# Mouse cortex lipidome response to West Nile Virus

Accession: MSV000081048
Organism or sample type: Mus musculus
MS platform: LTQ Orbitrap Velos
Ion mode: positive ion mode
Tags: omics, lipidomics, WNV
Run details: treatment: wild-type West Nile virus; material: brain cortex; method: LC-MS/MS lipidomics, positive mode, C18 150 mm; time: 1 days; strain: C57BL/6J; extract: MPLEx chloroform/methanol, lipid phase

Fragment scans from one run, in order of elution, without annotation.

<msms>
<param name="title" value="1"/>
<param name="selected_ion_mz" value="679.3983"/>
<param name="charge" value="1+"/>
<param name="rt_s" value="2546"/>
<productMz>268.1360 325.3266 340.2208 423.4283 473.3940 476.3643 477.3293 497.1837 532.1075 539.1230 553.4242 559.5027 581.2874 619.3807 621.4193 623.3861 641.3858 651.4954 660.7907 661.5126 662.7070 670.5880</productMz>
<rel_int>24 28 21 25 24 20 19 23 19 29 54 30 47 42 100 22 25 35 65 73 24 22</rel_int>
</msms>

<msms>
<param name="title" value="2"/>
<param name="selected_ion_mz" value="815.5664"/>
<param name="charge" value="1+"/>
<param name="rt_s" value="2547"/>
<productMz>207.7922 440.3452 465.2695 485.3091 505.3911 531.2902 621.3753 626.9437 643.4603 661.2637 674.5032 690.5837 692.5007 717.6851 730.9303 757.5671 771.5375 772.3539 783.5892 790.4683 797.6216 808.3978</productMz>
<rel_int>17 17 100 35 19 18 26 24 17 23 37 17 37 26 19 34 24 95 17 27 51 33</rel_int>
</msms>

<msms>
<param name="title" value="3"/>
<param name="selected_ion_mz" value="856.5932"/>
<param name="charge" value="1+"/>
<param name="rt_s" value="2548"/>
<productMz>386.3832 572.2827 670.6422 671.5144 715.6470 758.7314 768.8870 769.5714 770.6021 771.6071 797.6082 798.8094 800.5386 838.5334</productMz>
<rel_int>6 4 9 98 10 12 12 100 14 13 15 5 5 19</rel_int>
</msms>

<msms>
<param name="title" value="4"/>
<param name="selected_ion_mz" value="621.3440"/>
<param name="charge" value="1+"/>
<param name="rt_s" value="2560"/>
<productMz>160.9969 224.9714 229.0073 239.0123 337.2065 351.1566 415.1370 509.1628 565.2556</productMz>
<rel_int>5 16 9 15 16 4 100 4 27</rel_int>
</msms>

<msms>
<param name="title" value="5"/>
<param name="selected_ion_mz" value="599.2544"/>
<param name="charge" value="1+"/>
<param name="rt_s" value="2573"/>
<productMz>225.1897 235.2797 259.2849 311.3605 313.2670 318.3834 377.3600 383.0189 411.4345 469.6557 491.4749 496.5432 514.0092 535.4617 536.4854 539.1414 541.4195 543.2922 553.5070 580.8520 581.6569 582.2943</productMz>
<rel_int>15 9 8 20 30 11 14 8 7 10 8 8 22 100 24 29 11 28 28 51 13 24</rel_int>
</msms>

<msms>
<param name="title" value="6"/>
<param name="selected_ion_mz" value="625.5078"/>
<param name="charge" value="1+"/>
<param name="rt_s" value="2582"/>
<productMz>145.0509 146.1411 169.0165 174.1816 185.1105 201.2077 210.2196 225.1625 239.2033 240.1451 267.1975 294.2336 312.3622 313.3514 314.2525 315.3211 341.4013 368.3805 369.2968 491.3907 533.7407 607.5937</productMz>
<rel_int>18 15 36 20 18 17 18 21 16 25 31 22 23 70 100 46 84 31 16 15 19 16</rel_int>
</msms>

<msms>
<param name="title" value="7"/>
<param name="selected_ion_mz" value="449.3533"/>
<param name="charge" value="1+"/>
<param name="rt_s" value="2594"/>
<productMz>141.0256 142.1754 143.1311 148.9844 167.0778 277.3080 289.1009 290.0876 291.1982 307.1414 308.1487 309.1741 364.0302 365.0553 368.2064 389.3499 393.0170 404.3509 407.4274 417.2072 431.3980 432.1888</productMz>
<rel_int>70 58 11 6 9 5 21 80 44 27 88 100 7 6 6 12 9 12 9 9 53 6</rel_int>
</msms>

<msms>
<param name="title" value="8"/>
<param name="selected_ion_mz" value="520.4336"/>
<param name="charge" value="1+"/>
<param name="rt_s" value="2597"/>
<productMz>263.1518 282.2667 313.3655 388.2939 419.3283 423.3580 431.1329 434.9470 438.1299 439.1628 440.4805 456.8620 457.6505 458.4247 460.4839 475.3031 475.9243 484.4446 485.2905 502.4289 503.3556 504.4586</productMz>
<rel_int>8 6 8 18 7 8 6 17 6 12 7 14 14 12 17 51 9 9 10 80 100 7</rel_int>
</msms>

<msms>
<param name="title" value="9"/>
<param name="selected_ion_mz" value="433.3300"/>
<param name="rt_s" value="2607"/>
<productMz>98.9840 149.0229 170.0957 208.0694 208.9525 210.9495 350.2411 416.2884</productMz>
<rel_int>100 23 6 18 20 27 31 33</rel_int>
</msms>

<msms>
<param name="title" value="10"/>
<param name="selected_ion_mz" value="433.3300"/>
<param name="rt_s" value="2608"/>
<productMz>127.0280 141.0992 148.9649 207.9612 208.8215 210.8479 275.0984 289.1668 318.9161 320.8599 322.8409 350.1790 415.3330 416.3315</productMz>
<rel_int>7 7 7 9 8 12 18 11 11 100 65 17 4 43</rel_int>
</msms>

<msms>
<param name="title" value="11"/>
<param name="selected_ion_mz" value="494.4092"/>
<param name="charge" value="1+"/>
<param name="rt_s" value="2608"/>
<productMz>91.8867 103.8524 136.9939 149.0225 268.0825 281.0799 461.4621</productMz>
<rel_int>38 41 45 100 35 42 39</rel_int>
</msms>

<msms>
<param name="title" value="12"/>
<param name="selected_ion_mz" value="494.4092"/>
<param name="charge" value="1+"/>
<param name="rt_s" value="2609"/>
<productMz>448.3305 449.3437</productMz>
<rel_int>20 100</rel_int>
</msms>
